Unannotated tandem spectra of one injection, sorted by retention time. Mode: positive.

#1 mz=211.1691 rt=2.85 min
93.0699: 10.0;
95.0496: 21.4;
95.0856: 40.5;
99.0443: 13.6;
99.0805: 100.0;
109.1013: 39.8;
137.0958: 30.0;
155.1062: 26.9;
187.9154: 11.1;
188.9251: 12.2

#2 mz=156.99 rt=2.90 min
53.9397: 13.2;
74.9380: 30.4;
78.9974: 13.1;
92.9484: 12.6;
97.0078: 29.7;
106.9921: 66.1;
115.9641: 100.0;
125.0024: 98.0;
126.9553: 16.3;
133.9744: 21.4

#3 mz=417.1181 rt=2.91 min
114.0918: 28.2;
131.0491: 20.1;
132.0567: 55.2;
160.0518: 39.0;
161.0234: 8.2;
161.0594: 100.0;
175.0750: 17.7;
192.0777: 62.6;
207.0292: 29.4;
367.0802: 33.4

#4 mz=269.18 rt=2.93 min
64.9839: 3.4;
74.0963: 100.0;
75.0997: 6.6;
175.1214: 11.2;
195.0899: 41.6;
196.0935: 11.1;
269.1810: 5.1

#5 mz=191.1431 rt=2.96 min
71.0497: 24.2;
107.0856: 59.0;
109.1012: 79.0;
121.1012: 46.2;
131.0853: 45.2;
133.1010: 36.7;
135.0803: 48.7;
147.1166: 23.5;
173.1321: 52.5;
191.1426: 100.0

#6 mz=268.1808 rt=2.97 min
64.0949: 16.2;
74.0969: 100.0;
175.1230: 15.0;
195.0914: 51.1;
268.1800: 15.5

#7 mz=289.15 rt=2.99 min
94.0654: 9.8;
195.0915: 100.0;
196.0950: 22.4;
289.1523: 20.8

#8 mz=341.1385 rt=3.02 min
114.0912: 44.6;
137.0594: 100.0;
175.0753: 28.2;
187.0749: 34.5;
189.0898: 23.8;
239.0697: 26.1;
263.1067: 36.6;
270.0882: 36.4;
271.0961: 43.0;
291.1006: 79.0

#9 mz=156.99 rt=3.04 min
53.9398: 10.5;
74.9380: 31.5;
78.9974: 10.9;
92.9484: 9.7;
97.0078: 23.9;
106.9921: 63.5;
115.9641: 100.0;
125.0024: 79.5;
126.9554: 14.9;
133.9745: 19.2

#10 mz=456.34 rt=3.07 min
64.0271: 25.0;
64.0309: 18.2;
114.0914: 100.0;
228.1586: 36.7;
245.1858: 12.8;
299.0535: 15.6;
315.0488: 5.2;
316.0544: 7.8;
341.2433: 7.1;
358.2692: 5.8

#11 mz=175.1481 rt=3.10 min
69.0704: 6.9;
81.0703: 16.3;
93.0700: 4.3;
95.0857: 14.4;
105.0701: 17.5;
107.0856: 6.3;
119.0855: 49.9;
133.1010: 100.0;
147.1166: 10.0;
175.1478: 91.3

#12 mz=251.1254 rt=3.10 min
52.0505: 6.3;
73.0470: 7.5;
163.0170: 6.1;
194.9511: 7.2;
204.9278: 10.1;
251.1249: 100.0

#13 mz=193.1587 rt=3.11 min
95.0858: 26.8;
107.0855: 34.3;
109.1016: 19.0;
119.0854: 42.6;
121.1012: 18.4;
133.1010: 89.6;
135.1166: 100.0;
137.0960: 16.7;
175.1478: 79.5;
193.1585: 78.5

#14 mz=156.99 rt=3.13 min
53.9397: 9.3;
74.9380: 30.5;
78.9975: 7.7;
92.9483: 10.1;
97.0078: 20.7;
106.9921: 45.1;
115.9641: 100.0;
125.0024: 62.9;
126.9553: 12.0;
133.9743: 19.1

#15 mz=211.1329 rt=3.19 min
64.0124: 87.4;
81.0702: 89.6;
95.0858: 64.8;
105.0701: 59.4;
109.1013: 75.6;
119.0854: 71.5;
123.1167: 62.6;
137.0958: 95.2;
147.1166: 100.0;
175.1478: 56.5

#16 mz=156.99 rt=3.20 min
53.9397: 8.5;
74.9380: 31.7;
78.9974: 9.4;
92.9484: 8.8;
97.0078: 21.6;
106.9920: 50.3;
115.9641: 100.0;
125.0024: 70.7;
126.9553: 11.7;
133.9744: 18.8

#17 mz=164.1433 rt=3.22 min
55.9351: 7.7;
72.9375: 11.4;
84.9597: 3.1;
90.9480: 7.4;
100.0244: 2.0;
105.9349: 4.0;
113.9637: 52.2;
118.9425: 3.5;
131.9740: 11.7;
164.1430: 100.0

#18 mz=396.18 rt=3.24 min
98.0966: 100.0;
99.1000: 10.8;
182.1535: 14.7;
311.1165: 47.4;
312.1193: 13.3

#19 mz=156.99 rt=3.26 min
53.9398: 9.6;
74.9380: 30.1;
78.9974: 10.4;
92.9483: 10.6;
97.0078: 23.3;
106.9920: 57.0;
115.9640: 100.0;
125.0024: 71.5;
126.9554: 12.8;
133.9744: 20.8

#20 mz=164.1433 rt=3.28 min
55.9350: 8.2;
72.9375: 10.9;
84.9598: 4.1;
90.9479: 8.0;
105.9347: 3.3;
107.0856: 3.0;
113.9637: 48.2;
131.9741: 14.5;
145.0644: 3.6;
164.1429: 100.0

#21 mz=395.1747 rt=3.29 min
98.0966: 100.0;
182.1536: 16.9;
311.1166: 56.6;
312.1195: 3.2;
395.1739: 3.2

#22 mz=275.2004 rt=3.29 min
81.0702: 59.4;
91.0544: 45.2;
95.0856: 30.9;
105.0699: 69.4;
107.0857: 39.5;
119.0854: 82.0;
131.0854: 32.1;
133.1009: 98.7;
147.1166: 62.0;
275.2002: 100.0

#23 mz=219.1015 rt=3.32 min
129.0698: 15.6;
131.0853: 25.2;
141.0695: 15.6;
157.0645: 18.3;
159.0802: 28.3;
169.0642: 13.7;
174.0673: 42.3;
189.0906: 100.0;
201.0906: 39.0;
219.1011: 38.5

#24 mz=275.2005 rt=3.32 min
67.0548: 34.0;
81.0703: 46.7;
91.0545: 46.6;
93.0701: 31.5;
105.0700: 83.0;
107.0857: 36.3;
119.0856: 72.6;
133.1011: 100.0;
147.1166: 68.4;
275.2001: 70.0

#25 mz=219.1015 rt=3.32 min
129.0698: 16.1;
131.0854: 31.3;
141.0697: 19.6;
157.0646: 20.7;
159.0802: 28.6;
174.0672: 51.9;
189.0907: 100.0;
190.0940: 27.0;
201.0907: 39.6;
219.1013: 37.4

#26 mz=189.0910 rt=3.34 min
129.0699: 25.3;
131.0855: 5.3;
143.0855: 1.9;
147.1168: 3.5;
157.0647: 21.2;
158.0719: 6.1;
161.0961: 5.0;
174.0674: 42.1;
175.0712: 3.7;
189.0909: 100.0

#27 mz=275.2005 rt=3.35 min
81.0704: 37.0;
91.0546: 43.5;
93.0702: 36.9;
105.0701: 66.1;
107.0857: 36.5;
119.0856: 70.2;
133.1011: 100.0;
145.1009: 27.0;
147.1167: 61.1;
275.2004: 75.7

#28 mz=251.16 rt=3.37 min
91.0546: 3.6;
119.0492: 100.0;
120.0526: 18.6;
251.1616: 11.4

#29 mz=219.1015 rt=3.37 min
129.0697: 14.0;
131.0853: 27.9;
141.0697: 17.7;
157.0646: 18.8;
159.0803: 28.2;
169.0643: 14.3;
174.0673: 49.7;
189.0907: 100.0;
201.0907: 39.9;
219.1013: 40.2

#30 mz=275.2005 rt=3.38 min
81.0704: 36.2;
91.0545: 49.1;
93.0701: 36.0;
105.0701: 86.1;
107.0858: 43.3;
119.0857: 80.1;
133.1011: 100.0;
145.1010: 34.9;
147.1165: 67.0;
275.1999: 63.0

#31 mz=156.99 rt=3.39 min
53.9397: 7.8;
74.9380: 31.1;
78.9975: 8.9;
92.9484: 9.2;
97.0079: 18.3;
106.9921: 49.4;
115.9642: 100.0;
125.0025: 63.1;
126.9554: 10.4;
133.9745: 20.6

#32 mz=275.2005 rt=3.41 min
64.0724: 38.4;
81.0703: 44.3;
91.0545: 43.3;
95.0858: 37.4;
105.0700: 88.8;
107.0857: 34.7;
119.0855: 83.8;
133.1010: 100.0;
147.1166: 76.1;
275.2003: 99.9

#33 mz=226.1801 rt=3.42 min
69.0704: 30.2;
81.0703: 64.5;
83.0860: 69.3;
95.0858: 54.1;
97.1014: 45.0;
107.0857: 38.4;
121.1012: 37.5;
163.1479: 50.1;
180.1744: 100.0;
226.1799: 30.8

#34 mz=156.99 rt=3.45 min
53.9397: 7.4;
74.9380: 29.8;
78.9975: 7.3;
92.9483: 11.0;
97.0079: 19.4;
106.9921: 46.5;
115.9641: 100.0;
125.0025: 63.6;
126.9553: 10.7;
133.9745: 20.8

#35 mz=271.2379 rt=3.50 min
67.0546: 4.0;
85.1014: 15.1;
102.1281: 44.2;
107.0855: 16.8;
124.1119: 27.7;
152.1068: 32.1;
170.1174: 100.0;
216.0651: 13.6;
226.2167: 5.3;
254.2103: 15.2

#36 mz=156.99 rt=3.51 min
53.9397: 7.5;
74.9380: 30.1;
78.9975: 8.3;
92.9483: 8.6;
97.0079: 17.3;
106.9921: 41.4;
115.9641: 100.0;
125.0024: 57.0;
126.9553: 10.4;
133.9744: 18.3

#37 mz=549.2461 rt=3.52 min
255.0624: 22.2;
319.0571: 57.9;
320.0609: 3.8;
375.1193: 100.0;
376.1244: 5.2;
531.2350: 4.7;
549.2406: 18.7

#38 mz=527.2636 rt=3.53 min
121.0649: 33.1;
147.0437: 10.9;
177.0186: 24.1;
195.0289: 93.7;
203.0327: 7.4;
229.0506: 9.4;
233.0809: 80.9;
297.0755: 100.0;
298.0779: 9.8;
315.1218: 40.6

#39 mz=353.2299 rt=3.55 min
114.0913: 7.5;
121.0284: 11.9;
175.0032: 11.9;
221.0079: 86.8;
233.0800: 9.6;
269.0445: 53.7;
281.0801: 9.5;
297.0386: 100.0;
298.0426: 7.6;
353.2293: 78.2

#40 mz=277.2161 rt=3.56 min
67.0548: 41.2;
69.0704: 38.6;
79.0547: 56.6;
81.0702: 70.7;
93.0702: 100.0;
95.0858: 58.5;
107.0856: 70.0;
109.1014: 44.8;
121.1011: 57.0;
277.2155: 42.9

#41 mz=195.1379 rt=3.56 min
67.0548: 47.3;
79.0546: 27.6;
81.0703: 100.0;
91.0545: 31.3;
93.0701: 65.7;
95.0858: 41.0;
107.0857: 36.3;
133.1011: 50.6;
135.1167: 67.7;
149.1324: 28.1

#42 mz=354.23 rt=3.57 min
71.0858: 12.8;
99.0812: 11.0;
163.1115: 14.0;
177.1271: 18.0;
198.1486: 14.7;
253.1290: 11.0;
254.1317: 10.6;
294.2422: 11.5;
308.8974: 10.1;
354.2331: 100.0

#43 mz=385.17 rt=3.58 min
201.0364: 8.7;
229.0512: 58.5;
237.0563: 15.7;
245.0465: 55.8;
255.0677: 8.1;
257.0832: 17.3;
265.0500: 8.1;
267.0674: 100.0;
285.0785: 40.3;
349.1462: 29.8

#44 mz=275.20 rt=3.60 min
81.0704: 60.6;
91.0546: 55.9;
95.0858: 48.3;
105.0703: 69.5;
119.0855: 79.2;
133.1014: 100.0;
145.1009: 43.0;
147.1162: 67.4;
226.8930: 45.8;
275.1999: 88.5

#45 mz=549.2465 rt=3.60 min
255.0621: 18.2;
319.0575: 63.1;
375.1198: 100.0;
376.1226: 8.1;
549.2464: 14.8

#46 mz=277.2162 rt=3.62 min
55.0549: 30.8;
67.0548: 50.9;
79.0546: 49.7;
81.0702: 61.4;
93.0702: 100.0;
95.0859: 45.6;
107.0857: 75.1;
121.1010: 36.6;
135.1166: 49.5;
277.2138: 50.7

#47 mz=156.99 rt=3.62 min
53.9397: 5.8;
74.9380: 31.3;
78.9974: 6.2;
92.9484: 11.1;
97.0078: 16.9;
106.9921: 40.7;
115.9641: 100.0;
125.0024: 52.9;
126.9553: 9.0;
133.9745: 20.8

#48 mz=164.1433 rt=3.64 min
55.9349: 4.4;
72.9376: 17.7;
90.9480: 8.7;
107.0852: 3.8;
113.9637: 66.6;
121.1012: 2.8;
131.9742: 17.5;
164.1429: 100.0

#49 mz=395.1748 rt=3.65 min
98.0967: 100.0;
182.1535: 14.8;
311.1165: 53.2

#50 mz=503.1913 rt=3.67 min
165.0179: 40.0;
183.0285: 18.5;
285.0753: 100.0;
286.0789: 9.4

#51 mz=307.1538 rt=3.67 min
55.0548: 7.1;
69.0704: 18.8;
81.0704: 7.1;
95.0859: 3.8;
109.1015: 14.3;
123.0443: 11.1;
149.0239: 3.2;
151.0389: 3.3;
167.0337: 100.0;
219.0654: 3.3

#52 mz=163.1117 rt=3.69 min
69.0341: 16.4;
84.9602: 16.7;
93.0703: 34.8;
107.0858: 100.0;
113.9639: 16.2;
119.0857: 11.9;
121.1013: 41.1;
135.1168: 96.0;
145.1011: 43.3;
163.1116: 81.2

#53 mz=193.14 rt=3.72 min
72.0450: 3.8;
100.0760: 7.6;
119.0493: 100.0;
120.0526: 15.9;
193.1418: 11.0

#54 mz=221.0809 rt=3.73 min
165.0182: 100.0;
166.0213: 5.1;
174.9843: 4.2;
183.0288: 44.9;
221.0807: 14.7

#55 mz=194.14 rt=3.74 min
72.0450: 4.2;
100.0761: 5.9;
101.0793: 4.8;
119.0494: 52.9;
120.0527: 100.0;
121.0554: 7.9

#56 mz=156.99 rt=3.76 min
53.9397: 6.3;
74.9381: 32.1;
78.9975: 8.7;
92.9485: 10.6;
97.0079: 17.7;
106.9922: 40.8;
115.9642: 100.0;
125.0026: 51.8;
126.9555: 8.9;
133.9745: 21.4

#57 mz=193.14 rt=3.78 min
72.0449: 4.3;
100.0759: 7.2;
119.0492: 100.0;
120.0525: 15.4;
193.1415: 10.7

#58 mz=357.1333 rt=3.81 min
147.0437: 48.7;
164.1178: 35.4;
165.0180: 65.2;
183.0281: 28.6;
212.1180: 46.5;
219.0649: 100.0;
237.0750: 52.7;
255.0650: 33.2;
285.0747: 28.3;
357.1327: 80.8

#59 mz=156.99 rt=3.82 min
53.9397: 6.4;
74.9380: 31.4;
78.9974: 6.5;
92.9483: 10.8;
97.0078: 16.5;
106.9921: 36.6;
115.9641: 100.0;
125.0025: 47.2;
126.9552: 7.5;
133.9744: 19.7

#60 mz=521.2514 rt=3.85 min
114.0913: 5.3;
121.0285: 100.0;
122.0318: 7.9;
165.0184: 6.4;
207.0287: 6.1;
311.0541: 4.3;
346.1174: 23.9;
347.1205: 5.1;
381.0968: 14.6;
521.2491: 56.1

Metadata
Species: Euphorbiaceae
Acquired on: Q-Exactive Plus
Preparation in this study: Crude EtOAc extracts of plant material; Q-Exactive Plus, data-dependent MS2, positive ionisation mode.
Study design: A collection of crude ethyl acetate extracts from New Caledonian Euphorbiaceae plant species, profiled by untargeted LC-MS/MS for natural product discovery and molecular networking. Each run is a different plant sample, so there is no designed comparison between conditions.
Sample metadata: setting: New Caledonia; method: Q-Exactive Plus, ddMS2, positive mode; extract: ethyl acetate; material: plant crude extract
Project: New Caledonian Euphorbiaceae part1
Repository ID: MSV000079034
